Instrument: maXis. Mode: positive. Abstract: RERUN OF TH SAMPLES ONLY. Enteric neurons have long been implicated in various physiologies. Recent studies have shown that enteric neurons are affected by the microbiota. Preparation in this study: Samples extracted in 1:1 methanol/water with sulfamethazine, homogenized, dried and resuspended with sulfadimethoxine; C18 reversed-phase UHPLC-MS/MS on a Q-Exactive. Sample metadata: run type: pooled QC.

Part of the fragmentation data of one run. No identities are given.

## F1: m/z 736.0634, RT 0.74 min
peak      Mass      I(rel)
=============================
1         644.010   100
2         645.010   17
3         115.034   15
4         622.029   8
5         90.973    4

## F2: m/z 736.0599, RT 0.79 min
peak      Mass      I(rel)
=============================
1         644.010   100
2         645.011   18
3         115.035   16
4         622.026   5
5         646.019   4
6         477.228   4

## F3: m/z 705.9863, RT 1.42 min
peak      Mass      I(rel)
=============================
1         644.009   100
2         705.981   18
3         602.016   15
4         645.022   11
5         622.017   6
6         84.911    4

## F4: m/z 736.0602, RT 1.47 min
peak      Mass      I(rel)
=============================
1         644.009   100
2         645.015   13
3         115.035   13
4         622.034   8

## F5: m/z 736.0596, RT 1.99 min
peak      Mass      I(rel)
=============================
1         644.011   100
2         645.012   17
3         115.036   10
4         622.036   5
5         623.020   4

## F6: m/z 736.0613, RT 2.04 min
peak      Mass      I(rel)
=============================
1         644.012   100
2         645.010   15
3         115.034   12
4         622.033   9
5         130.999   3
6         344.885   3

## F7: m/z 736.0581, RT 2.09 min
peak      Mass      I(rel)
=============================
1         644.011   100
2         645.018   15
3         115.035   12
4         622.032   5

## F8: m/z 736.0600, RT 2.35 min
peak      Mass      I(rel)
=============================
1         644.014   100
2         645.007   17
3         622.023   10
4         115.035   7
5         591.739   5

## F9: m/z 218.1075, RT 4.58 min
peak      Mass      I(rel)
=============================
1         203.085   100
2         202.075   93
3         218.106   65
4         216.089   19
5         204.086   15
6         130.998   15
7         215.087   11
8         149.008   8

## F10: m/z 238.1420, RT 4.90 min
peak      Mass      I(rel)
=============================
1         178.121   100
2         136.111   12
3         148.074   11
4         84.958    11
5         137.094   10
6         109.063   10
7         179.122   7
8         150.124   6
9         238.144   6
10        178.889   5

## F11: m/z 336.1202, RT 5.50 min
peak      Mass      I(rel)
=============================
1         336.119   100
2         276.894   15
3         274.893   12
4         308.089   10
5         292.906   10
6         312.912   7
7         244.918   6
8         196.947   6
9         252.943   6

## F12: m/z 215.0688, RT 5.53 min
peak      Mass      I(rel)
=============================
1         184.110   100
2         212.105   91
3         213.110   8
4         185.113   7
5         156.079   7
6         103.005   5
7         84.995    4
8         196.114   4
9         154.063   4
10        84.958    3

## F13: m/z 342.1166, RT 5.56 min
peak      Mass      I(rel)
=============================
1         268.095   100
2         334.096   27
3         316.085   20
4         342.116   19
5         314.086   18
6         269.099   18
7         328.099   14
8         298.076   14
9         280.065   11
10        212.106   11

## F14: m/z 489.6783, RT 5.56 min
peak      Mass      I(rel)
=============================
1         342.116   100
2         328.101   54
3         268.095   40
4         333.112   39
5         314.085   29
6         319.096   16
7         343.119   10
8         334.102   8
9         388.107   7
10        305.080   7

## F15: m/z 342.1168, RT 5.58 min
peak      Mass      I(rel)
=============================
1         268.095   100
2         316.086   23
3         334.094   19
4         328.100   18
5         342.117   15
6         280.060   14
7         298.072   13
8         299.078   13
9         333.110   12
10        269.099   12

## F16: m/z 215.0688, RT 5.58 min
peak      Mass      I(rel)
=============================
1         184.111   100
2         212.106   93
3         185.114   12
4         84.996    10
5         213.110   9
6         103.004   7
7         156.077   5
8         121.015   5
9         158.926   4
10        162.087   4

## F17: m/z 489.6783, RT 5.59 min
peak      Mass      I(rel)
=============================
1         342.115   100
2         328.100   44
3         268.096   38
4         333.111   35
5         314.085   22
6         319.096   14
7         343.120   12
8         489.676   9
9         316.084   8
10        269.100   7

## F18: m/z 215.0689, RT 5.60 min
peak      Mass      I(rel)
=============================
1         184.110   100
2         212.105   66
3         185.114   11
4         213.110   7
5         84.957    7
6         84.995    7
7         156.078   5
8         196.109   4
9         103.003   3
10        182.095   3

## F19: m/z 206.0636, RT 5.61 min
peak      Mass      I(rel)
=============================
1         184.110   100
2         103.006   15
3         185.112   10
4         84.957    10
5         84.994    9
6         196.106   7
7         156.080   6
8         168.079   4
9         83.057    4
10        121.015   3

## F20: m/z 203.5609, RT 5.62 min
peak      Mass      I(rel)
=============================
1         184.110   100
2         185.111   15
3         156.079   10
4         168.083   7
5         196.111   6
6         84.992    5
7         170.961   5
8         182.094   5

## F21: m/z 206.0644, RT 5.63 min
peak      Mass      I(rel)
=============================
1         184.110   100
2         84.995    22
3         84.959    16
4         185.115   12
5         103.006   12
6         82.979    8
7         196.106   7
8         156.076   7

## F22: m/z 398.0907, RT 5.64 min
peak      Mass      I(rel)
=============================
1         334.094   100
2         298.073   86
3         316.084   80
4         398.088   58
5         280.061   49
6         336.118   30
7         328.085   17
8         370.058   16
9         388.068   15
10        317.085   13

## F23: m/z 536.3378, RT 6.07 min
peak      Mass      I(rel)
=============================
1         286.142   100
2         303.144   80
3         275.149   24
4         246.108   16
5         304.144   15
6         287.144   14
7         218.115   12
8         247.115   10
9         172.111   8
10        123.102   5

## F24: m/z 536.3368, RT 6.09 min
peak      Mass      I(rel)
=============================
1         286.141   100
2         303.144   74
3         287.142   17
4         275.148   17
5         218.118   13
6         246.106   12
7         304.152   12
8         172.110   12
9         151.099   9
10        247.154   8

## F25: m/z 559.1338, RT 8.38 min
peak      Mass      I(rel)
=============================
1         559.130   100
2         184.885   2

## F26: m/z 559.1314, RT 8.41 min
peak      Mass      I(rel)
=============================
1         559.132   100
2         301.057   1

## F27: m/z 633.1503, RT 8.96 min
peak      Mass      I(rel)
=============================
1         633.148   100
2         357.064   2
3         226.949   1
4         242.847   1

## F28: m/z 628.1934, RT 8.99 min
peak      Mass      I(rel)
=============================
1         355.070   100
2         223.060   48
3         356.065   41
4         625.029   35
5         359.025   27
6         299.060   26
7         341.015   22
8         357.064   19
9         225.045   17
10        266.998   17

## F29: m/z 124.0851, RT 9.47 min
peak      Mass      I(rel)
=============================
1         122.094   100
2         124.085   31
3         106.063   21
4         121.086   19
5         107.070   15
6         79.053    12
7         77.038    9
8         120.076   6
9         105.042   4

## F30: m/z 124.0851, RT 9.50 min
peak      Mass      I(rel)
=============================
1         122.094   100
2         121.086   24
3         107.070   21
4         106.064   21
5         79.052    12
6         120.079   11
7         124.085   8
8         116.969   5
9         77.036    5

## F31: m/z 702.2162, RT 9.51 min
peak      Mass      I(rel)
=============================
1         355.068   100
2         356.068   41
3         299.061   40
4         281.052   37
5         223.063   32
6         371.097   28
7         429.090   27
8         357.064   26
9         184.885   25
10        359.034   25

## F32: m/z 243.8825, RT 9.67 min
peak      Mass      I(rel)
=============================
1         124.085   100
2         148.085   16
3         165.111   14
4         228.893   13
5         107.058   10
6         230.872   9
7         116.969   8
8         192.872   7
9         115.961   7
10        210.882   7

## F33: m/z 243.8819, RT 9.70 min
peak      Mass      I(rel)
=============================
1         124.085   100
2         148.084   30
3         165.111   14
4         202.865   11
5         192.871   8
6         212.882   8
7         74.935    7
8         133.968   7
9         107.058   7
10        143.964   6

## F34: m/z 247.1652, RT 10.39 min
peak      Mass      I(rel)
=============================
1         124.085   100
2         148.086   21
3         107.059   17
4         165.111   10
5         232.868   9
6         135.969   8
7         194.864   7
8         83.058    7
9         117.959   6
10        204.862   6

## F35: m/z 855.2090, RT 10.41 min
peak      Mass      I(rel)
=============================
1         855.206   100
2         355.069   30
3         357.069   25
4         356.070   16
5         223.061   16
6         299.063   10
7         373.099   9
8         300.066   9
9         359.027   9
10        358.067   8

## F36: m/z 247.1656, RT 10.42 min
peak      Mass      I(rel)
=============================
1         124.084   100
2         148.085   31
3         117.957   13
4         135.970   11
5         212.878   9
6         125.089   8
7         107.059   7
8         232.868   6
9         165.112   6
10        194.871   5

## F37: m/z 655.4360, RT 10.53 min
peak      Mass      I(rel)
=============================
1         655.432   100
2         460.294   78
3         445.271   33
4         461.297   27
5         446.275   8
6         462.306   6
7         255.134   5
8         209.079   4
9         478.314   4
10        117.959   3

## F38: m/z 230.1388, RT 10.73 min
peak      Mass      I(rel)
=============================
1         148.085   100
2         230.136   71
3         118.966   29
4         107.058   14
5         119.973   13
6         128.960   13
7         120.964   9
8         150.064   7
9         141.981   5
10        129.965   5

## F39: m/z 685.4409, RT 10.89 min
peak      Mass      I(rel)
=============================
1         685.436   100
2         184.888   6
3         683.428   6
4         181.080   6
5         163.073   6
6         197.078   5
7         209.068   5
8         267.113   5
9         321.168   5
10        330.849   4

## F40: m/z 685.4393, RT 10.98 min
peak      Mass      I(rel)
=============================
1         685.439   100
2         293.141   6
3         683.428   5
4         627.564   5
5         379.179   4
6         175.033   4

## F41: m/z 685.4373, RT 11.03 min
peak      Mass      I(rel)
=============================
1         685.437   100
2         683.591   8
3         197.080   7
4         209.086   7
5         683.635   6
6         519.267   6
7         293.171   6
8         237.107   5
9         683.329   5
10        295.113   5

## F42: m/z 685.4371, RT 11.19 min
peak      Mass      I(rel)
=============================
1         685.436   100

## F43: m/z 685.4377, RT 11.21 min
peak      Mass      I(rel)
=============================
1         685.436   100

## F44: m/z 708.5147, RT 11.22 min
peak      Mass      I(rel)
=============================
1         607.390   100
2         551.328   92
3         663.452   81
4         495.268   77
5         608.397   48
6         664.458   37
7         552.329   34
8         496.265   14
9         665.466   13
10        226.951   8

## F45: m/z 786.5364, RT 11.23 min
peak      Mass      I(rel)
=============================
1         124.085   100
2         607.387   49
3         663.453   38
4         122.094   28
5         551.329   27
6         495.268   22
7         552.330   15
8         664.454   14
9         608.396   13
10        125.088   11

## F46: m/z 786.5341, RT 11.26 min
peak      Mass      I(rel)
=============================
1         124.085   100
2         607.390   38
3         663.454   33
4         551.328   32
5         122.095   28
6         495.264   22
7         552.336   15
8         608.391   14
9         664.462   9
10        125.087   8

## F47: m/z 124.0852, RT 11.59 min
peak      Mass      I(rel)
=============================
1         122.094   100
2         121.087   42
3         106.064   26
4         107.071   24
5         79.053    12
6         81.068    9
7         120.079   7
8         124.083   7
9         77.036    6
10        80.057    5

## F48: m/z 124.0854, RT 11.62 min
peak      Mass      I(rel)
=============================
1         122.095   100
2         121.087   37
3         107.071   26
4         106.063   23
5         124.083   15
6         79.054    10
7         120.080   10
8         80.054    5
9         77.036    4
10        95.047    4

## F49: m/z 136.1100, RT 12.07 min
peak      Mass      I(rel)
=============================
1         121.086   100
2         136.111   79
3         120.078   24
4         109.009   7
5         106.063   7
6         94.065    6
7         79.051    6
8         64.926    5
9         80.048    5

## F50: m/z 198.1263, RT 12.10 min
peak      Mass      I(rel)
=============================
1         91.053    100
2         198.126   11
3         92.055    9
4         116.139   7
5         121.099   6
6         165.067   5

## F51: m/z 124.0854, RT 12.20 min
peak      Mass      I(rel)
=============================
1         122.094   100
2         99.947    67
3         84.959    53
4         106.063   48
5         116.971   44
6         107.070   41
7         72.936    36
8         121.087   34
9         81.936    28
10        120.080   19

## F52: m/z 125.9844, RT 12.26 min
peak      Mass      I(rel)
=============================
1         84.958    100
2         116.971   11
3         72.935    10
4         110.942   9
5         69.936    8
6         59.928    7
7         73.938    6
8         74.935    5
